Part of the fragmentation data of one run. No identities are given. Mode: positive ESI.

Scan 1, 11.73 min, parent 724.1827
117.0956 ... 676
157.1084 ... 242
157.1259 ... 254
175.1372 ... 481
186.1284 ... 263
215.1476 ... 208
233.1787 ... 297
313.2030 ... 257
351.2289 ... 259
371.2420 ... 234
380.2494 ... 536
380.7515 ... 235
389.2534 ... 643
409.2689 ... 713
409.7712 ... 320
429.2877 ... 207
438.2905 ... 999
438.7918 ... 473
447.2942 ... 730
448.2995 ... 264
467.3109 ... 890
467.8137 ... 417
487.3287 ... 203
496.3325 ... 670
496.8333 ... 405
505.3374 ... 830
525.3539 ... 662
525.8533 ... 319
554.3750 ... 426
554.8754 ... 242
563.3787 ... 737
583.3922 ... 296
583.8953 ... 230
621.4188 ... 645
679.4590 ... 773
680.4637 ... 315

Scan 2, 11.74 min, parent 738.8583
99.0845 ... 537
117.0958 ... 977
157.1284 ... 527
175.1361 ... 924
233.1772 ... 556
389.2531 ... 513
402.2622 ... 569
409.2692 ... 999
431.2810 ... 941
433.2773 ... 616
438.2886 ... 766
438.7950 ... 533
447.2928 ... 815
460.3020 ... 947
460.8034 ... 577
467.3118 ... 891
467.8134 ... 552
489.3233 ... 784
489.8294 ... 483
496.3322 ... 564
505.3354 ... 806
518.3448 ... 914
525.3557 ... 484
547.8636 ... 450
554.3719 ... 505
563.3767 ... 529
607.4072 ... 524
621.4199 ... 554
665.4490 ... 596
679.4601 ... 847
723.4875 ... 690
735.4623 ... 481
736.4920 ... 853
736.7441 ... 792
736.9916 ... 770
737.2463 ... 620

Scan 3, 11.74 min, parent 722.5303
117.0955 ... 489
157.1078 ... 273
157.1264 ... 208
175.1374 ... 399
186.1276 ... 297
233.1783 ... 233
313.2017 ... 221
331.2120 ... 199
351.2298 ... 426
351.7312 ... 184
371.2425 ... 253
380.2489 ... 532
380.7507 ... 239
389.2537 ... 610
409.2686 ... 676
409.7685 ... 365
429.2863 ... 188
438.2912 ... 998
438.7922 ... 324
447.2939 ... 832
467.3120 ... 999
467.8123 ... 488
496.3338 ... 842
496.8332 ... 428
505.3366 ... 625
525.3528 ... 617
525.8552 ... 347
554.3748 ... 514
554.8749 ... 289
563.3763 ... 571
583.3955 ... 334
583.8994 ... 185
621.4196 ... 601
622.4249 ... 189
679.4618 ... 688
680.4662 ... 217

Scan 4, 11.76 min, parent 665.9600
90.9816 ... 146
99.0867 ... 153
117.0965 ... 193
158.9694 ... 260
175.1380 ... 145
226.9546 ... 999
380.2490 ... 168
389.2483 ... 167
409.2747 ... 191
417.2577 ... 143
429.2766 ... 126
438.2934 ... 190
446.7877 ... 157
453.2976 ... 135
460.2962 ... 184
467.3149 ... 135
475.3097 ... 142
489.3287 ... 202
496.3323 ... 203
504.3264 ... 176
525.3409 ... 184
554.3703 ... 156
563.3746 ... 149
605.3965 ... 137
620.4135 ... 173
621.4080 ... 129
625.3830 ... 160
645.4311 ... 132
645.6796 ... 142
651.4286 ... 131
663.4475 ... 241

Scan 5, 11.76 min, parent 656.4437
175.1382 ... 41
226.9533 ... 54
409.2732 ... 33
419.2623 ... 43
433.2716 ... 42
438.2889 ... 38
438.7893 ... 34
439.2861 ... 39
446.2871 ... 38
447.2929 ... 45
467.3008 ... 40
477.3008 ... 32
482.3193 ... 49
496.3338 ... 50
497.3172 ... 34
511.3333 ... 52
525.3433 ... 39
526.3548 ... 35
540.8580 ... 33
547.3649 ... 42
548.3583 ... 31
554.3694 ... 65
569.8835 ... 33
576.3893 ... 39
583.3973 ... 49
620.4153 ... 34
621.4080 ... 37
627.4143 ... 40
656.4411 ... 999

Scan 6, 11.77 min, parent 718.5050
99.0858 ... 443
115.0806 ... 297
117.0956 ... 892
157.1107 ... 316
157.1241 ... 354
175.1370 ... 722
186.1288 ... 319
233.1759 ... 374
313.2014 ... 270
331.2117 ... 263
371.2428 ... 345
380.2486 ... 671
389.2524 ... 713
409.2699 ... 899
438.2904 ... 999
438.7955 ... 464
447.2945 ... 949
448.3002 ... 302
467.3107 ... 780
467.8114 ... 359
496.3333 ... 701
496.8335 ... 333
505.3350 ... 932
506.3380 ... 238
525.3534 ... 643
525.8600 ... 245
554.3729 ... 463
563.3750 ... 673
583.3942 ... 271
612.4127 ... 318
621.4208 ... 559
679.4589 ... 697
714.7368 ... 242
714.9814 ... 701
715.2376 ... 469
715.4830 ... 307

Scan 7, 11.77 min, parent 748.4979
725.5001 ... 931
725.8330 ... 999
726.1686 ... 667
726.5035 ... 373
726.8359 ... 140
727.1854 ... 38
728.9955 ... 33
744.8371 ... 110
745.1776 ... 127
745.5050 ... 74
745.8449 ... 41
746.5037 ... 36

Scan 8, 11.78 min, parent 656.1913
115.0817 ... 36
117.0948 ... 32
133.0902 ... 34
226.9552 ... 57
371.2434 ... 45
380.2487 ... 50
389.2572 ... 50
409.2685 ... 39
410.7638 ... 38
424.2716 ... 60
438.2864 ... 44
438.7877 ... 44
445.2856 ... 36
447.2938 ... 46
453.2960 ... 64
454.2984 ... 32
460.3016 ... 50
467.3121 ... 56
467.8055 ... 34
468.3087 ... 32
482.3185 ... 38
496.3298 ... 61
497.3251 ... 49
518.3521 ... 34
525.3574 ... 47
525.8547 ... 52
540.3569 ... 40
547.3718 ... 45
554.3760 ... 34
612.4120 ... 35
654.4275 ... 41
656.1920 ... 999

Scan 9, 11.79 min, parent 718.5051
99.0855 ... 261
115.0807 ... 272
117.0957 ... 999
157.1097 ... 326
175.1371 ... 667
186.1280 ... 412
215.1488 ... 254
233.1776 ... 526
313.2024 ... 433
351.2281 ... 428
371.2437 ... 264
380.2492 ... 554
389.2527 ... 773
409.2697 ... 994
409.7700 ... 287
438.2910 ... 987
438.7914 ... 287
447.2937 ... 880
467.3108 ... 825
467.8106 ... 286
496.3295 ... 589
496.8353 ... 276
505.3365 ... 772
506.3401 ... 303
525.3533 ... 699
525.8509 ... 290
554.3746 ... 423
563.3772 ... 725
583.3936 ... 258
621.4188 ... 793
622.4229 ... 299
679.4582 ... 760
714.7242 ... 271
714.9777 ... 733
715.2278 ... 359
715.4742 ... 305

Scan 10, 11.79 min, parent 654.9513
158.9686 ... 654
216.9268 ... 527
226.9551 ... 654
371.2442 ... 665
380.2506 ... 635
389.2502 ... 438
395.2486 ... 539
402.2595 ... 494
409.2716 ... 601
433.2759 ... 472
438.2894 ... 557
438.7916 ... 468
447.2932 ... 639
482.3095 ... 468
489.8299 ... 453
496.3331 ... 999
511.3405 ... 679
518.3420 ... 925
525.3551 ... 535
525.8502 ... 453
540.3557 ... 561
548.3638 ... 460
554.3806 ... 601
554.8769 ... 479
562.3638 ... 642
576.3849 ... 446
598.3925 ... 553
621.4169 ... 516
651.4386 ... 598

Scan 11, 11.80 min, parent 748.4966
725.3950 ... 35
725.5006 ... 999
725.8345 ... 947
726.1672 ... 580
726.5034 ... 340
726.8372 ... 122
727.1641 ... 64
744.4987 ... 38
744.8421 ... 225
745.1801 ... 165
745.5069 ... 137
745.8471 ... 39
746.1765 ... 34

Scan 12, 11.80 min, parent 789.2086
99.0863 ... 43
117.0969 ... 33
133.0898 ... 31
157.1265 ... 26
175.1374 ... 37
186.1288 ... 32
226.9537 ... 40
233.1781 ... 27
380.2497 ... 36
380.7469 ... 26
388.2467 ... 40
405.2461 ... 27
409.2710 ... 27
417.2693 ... 39
417.7693 ... 31
438.2896 ... 25
446.2825 ... 36
447.2945 ... 51
467.3092 ... 57
475.3134 ... 38
475.8112 ... 41
496.3376 ... 27
504.3329 ... 38
505.3402 ... 29
525.3521 ... 33
533.3503 ... 50
554.3765 ... 28
563.3755 ... 36
621.4233 ... 28
725.4924 ... 26
725.8411 ... 52
737.4927 ... 28
740.5070 ... 44
740.8370 ... 25
785.5195 ... 26
789.2076 ... 999

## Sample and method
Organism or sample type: Mus musculus
Mass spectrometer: impact
Preparation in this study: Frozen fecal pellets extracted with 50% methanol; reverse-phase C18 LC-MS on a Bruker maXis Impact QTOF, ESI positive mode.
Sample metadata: method: LC-MS C18 positive ESI, maXis Impact; health: Chagas disease (infected); material: feces; latitude and longitude as deposited: 32.84 N, 117.26 W; extract: 50% methanol; time: day 0 post-infection; infection phase: pre; treatment: Trypanosoma cruzi infection (CL+Luc)
Tags: Chagas, fecal, Trypanosoma cruzi
Accession: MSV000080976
